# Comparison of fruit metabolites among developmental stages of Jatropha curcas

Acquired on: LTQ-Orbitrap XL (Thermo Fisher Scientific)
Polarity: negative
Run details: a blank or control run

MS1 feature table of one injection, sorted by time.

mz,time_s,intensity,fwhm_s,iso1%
577.105,2985,6.0e4,27,-
799.534,2985,5.6e4,59,-
729.497,2985,4.3e4,36,-
218.966,2985,4.0e4,56,-
1112.819,2985,3.9e4,41,-
520.261,2987,6.3e4,32,-
514.303,2987,5.3e4,20,-
1102.754,2987,5.3e4,115,-
796.470,2987,5.0e4,29,-
655.478,2987,4.6e4,143,-
653.295,2987,4.5e4,59,-
397.331,2987,4.5e4,14,-
763.589,2987,3.8e4,23,-
130.992,2987,3.7e4,9,-
230.986,2987,3.4e4,18,-
433.235,2987,3.0e4,25,-
577.146,2987,2.9e4,18,-
780.518,2989,3.8e4,27,-
1158.807,2989,3.2e4,20,-
198.954,2991,6.7e4,18,-
440.280,2991,6.2e4,109,-
1405.945,2991,6.1e4,20,-
445.250,2991,5.0e4,48,-
266.964,2991,3.5e4,16,-
1099.678,2991,3.5e4,34,-
532.251,2991,3.4e4,11,-
327.190,2991,3.2e4,14,-
487.230,2991,3.2e4,30,-
506.378,2993,4.4e4,21,-
827.450,2994,5.3e4,38,-
865.546,2996,5.0e4,54,-
728.342,2996,4.7e4,55,-
681.540,2996,4.1e4,16,-
165.954,2996,4.0e4,18,-
642.570,2996,3.5e4,13,-
197.899,2996,3.4e4,50,-
943.312,2996,3.0e4,9,-
665.447,2998,5.0e4,38,-
576.923,2998,4.5e4,29,-
761.472,2998,3.1e4,21,-
505.241,3000,6.2e4,61,-
833.390,3000,4.2e4,54,-
188.735,3000,3.3e4,29,-
398.229,3000,3.2e4,14,-
829.545,3000,2.9e4,20,-
327.855,3000,2.9e4,11,-
407.255,3002,4.9e4,16,-
576.882,3002,4.5e4,18,-
694.391,3002,3.9e4,11,-
1068.702,3002,3.7e4,11,-
761.307,3003,5.8e4,11,-
1451.798,3003,4.9e4,57,-
1156.514,3003,4.9e4,57,-
521.331,3003,4.3e4,18,-
700.209,3003,3.3e4,43,-
409.244,3005,6.2e4,36,-
445.220,3005,4.9e4,14,-
521.256,3005,4.5e4,23,-
465.269,3005,3.5e4,72,-
350.108,3007,6.0e4,27,-
836.356,3007,4.8e4,13,-
760.368,3007,3.2e4,7,-
642.558,3007,2.9e4,14,-
698.295,3009,4.7e4,27,-
1251.864,3009,4.1e4,57,-
577.014,3010,5.6e4,32,-
576.993,3010,4.1e4,27,-
1148.694,3010,3.5e4,9,-
739.304,3010,2.8e4,39,-
725.560,3012,5.9e4,140,-
506.377,3012,4.4e4,18,-
682.338,3012,3.5e4,14,-
116.928,3014,3.9e4,16,-
218.957,3014,3.6e4,13,-
188.687,3014,3.6e4,34,-
498.346,3014,3.4e4,32,-
208.058,3014,3.2e4,32,-
220.968,3014,3.2e4,11,-
826.447,3016,6.4e4,81,-
468.235,3016,4.9e4,18,-
466.301,3016,4.7e4,116,-
537.291,3016,4.3e4,27,-
188.732,3016,3.7e4,61,-
743.506,3016,3.6e4,9,-
796.471,3016,3.6e4,16,-
380.128,3016,3.1e4,16,-
198.955,3018,7.1e4,57,-
555.312,3018,5.1e4,16,-
828.584,3018,3.4e4,25,-
453.260,3018,3.2e4,20,-
826.434,3019,5.0e4,29,-
577.110,3019,4.3e4,30,-
994.684,3021,6.3e4,39,-
1305.950,3021,5.5e4,32,-
1103.758,3021,5.4e4,70,-
890.359,3021,5.0e4,23,-
759.387,3021,4.9e4,30,-
641.556,3021,4.8e4,45,-
577.172,3021,4.5e4,11,-
1205.957,3021,4.4e4,25,-
577.371,3021,3.2e4,14,-
515.280,3021,3.0e4,23,-
1176.773,3023,6.1e4,111,-
563.235,3023,5.3e4,25,-
710.386,3023,4.8e4,13,-
445.250,3023,4.8e4,23,-
528.291,3023,4.2e4,18,-
1283.826,3023,2.8e4,11,-
577.051,3025,5.1e4,20,-
852.514,3025,4.2e4,52,-
1060.754,3025,3.6e4,11,-
220.966,3027,4.8e4,18,-
1156.513,3027,4.4e4,27,-
577.211,3027,4.4e4,18,-
521.218,3027,2.9e4,21,-
760.377,3028,6.4e4,23,-
348.094,3028,6.1e4,20,-
1221.818,3028,4.9e4,61,-
537.346,3028,4.3e4,57,-
577.137,3028,3.8e4,13,-
632.230,3030,5.9e4,70,-
1112.822,3030,5.0e4,38,-
598.315,3030,4.4e4,27,-
421.225,3030,4.4e4,20,-
514.305,3030,4.3e4,43,-
446.078,3030,4.1e4,36,-
348.109,3030,3.3e4,23,-
286.949,3030,3.0e4,9,-
375.293,3032,5.6e4,36,-
577.184,3032,4.7e4,23,-
506.377,3032,4.5e4,13,-
505.232,3032,4.1e4,25,-
411.347,3032,4.1e4,23,-
577.023,3032,3.7e4,16,-
327.858,3032,3.2e4,14,-
717.597,3032,3.2e4,13,-
577.034,3032,3.1e4,21,-
1123.789,3034,5.9e4,209,-
799.534,3034,4.6e4,23,-
969.769,3034,4.0e4,13,-
709.479,3034,3.9e4,57,-
1158.807,3034,3.3e4,14,-
165.954,3034,3.2e4,13,-
1326.043,3036,6.9e4,115,-
440.280,3036,6.3e4,38,-
439.934,3036,4.8e4,11,-
964.503,3036,4.4e4,29,-
852.605,3037,3.7e4,20,-
577.327,3039,4.9e4,11,-
652.301,3039,4.0e4,11,-
966.430,3039,3.7e4,30,-
516.300,3039,3.3e4,14,-
545.289,3039,3.3e4,20,-
520.332,3039,3.1e4,11,-
1085.819,3041,4.9e4,14,-
309.173,3041,4.5e4,22,-
784.404,3041,3.7e4,16,-
791.594,3041,3.4e4,9,-
1018.712,3041,3.0e4,9,-
577.227,3043,5.0e4,41,-
942.465,3043,2.9e4,25,-
780.518,3045,5.0e4,68,-
755.557,3045,4.5e4,11,-
723.525,3045,3.9e4,23,-
1127.464,3045,3.0e4,22,-
188.733,3046,2.9e4,14,-
456.270,3048,7.0e4,104,-
445.249,3048,5.3e4,16,-
577.132,3048,5.3e4,23,-
679.499,3048,5.2e4,29,50
661.328,3048,4.7e4,172,-
1123.506,3048,3.8e4,27,-
315.253,3048,3.7e4,50,-
1357.093,3050,7.1e4,48,-
509.278,3050,5.6e4,124,-
717.583,3050,4.7e4,27,-
444.922,3050,3.9e4,11,-
822.565,3050,3.7e4,30,-
1011.575,3050,3.6e4,23,-
995.778,3052,6.7e4,16,80
835.491,3052,6.0e4,18,-
1143.677,3052,4.1e4,14,-
576.918,3052,4.0e4,21,-
1099.679,3052,2.9e4,18,-
577.048,3053,4.7e4,21,-
520.319,3053,4.0e4,14,-
1412.083,3053,3.0e4,14,-
853.510,3053,3.0e4,13,-
1069.796,3055,5.2e4,11,-
681.539,3055,4.7e4,29,-
529.285,3055,4.2e4,20,-
577.072,3055,4.1e4,30,-
197.899,3055,3.6e4,30,-
791.585,3055,3.2e4,23,-
999.859,3055,2.8e4,18,-
1077.839,3057,3.0e4,23,-
735.463,3059,4.9e4,9,-
787.445,3059,4.3e4,13,-
409.331,3059,4.0e4,25,-
697.492,3059,4.0e4,11,-
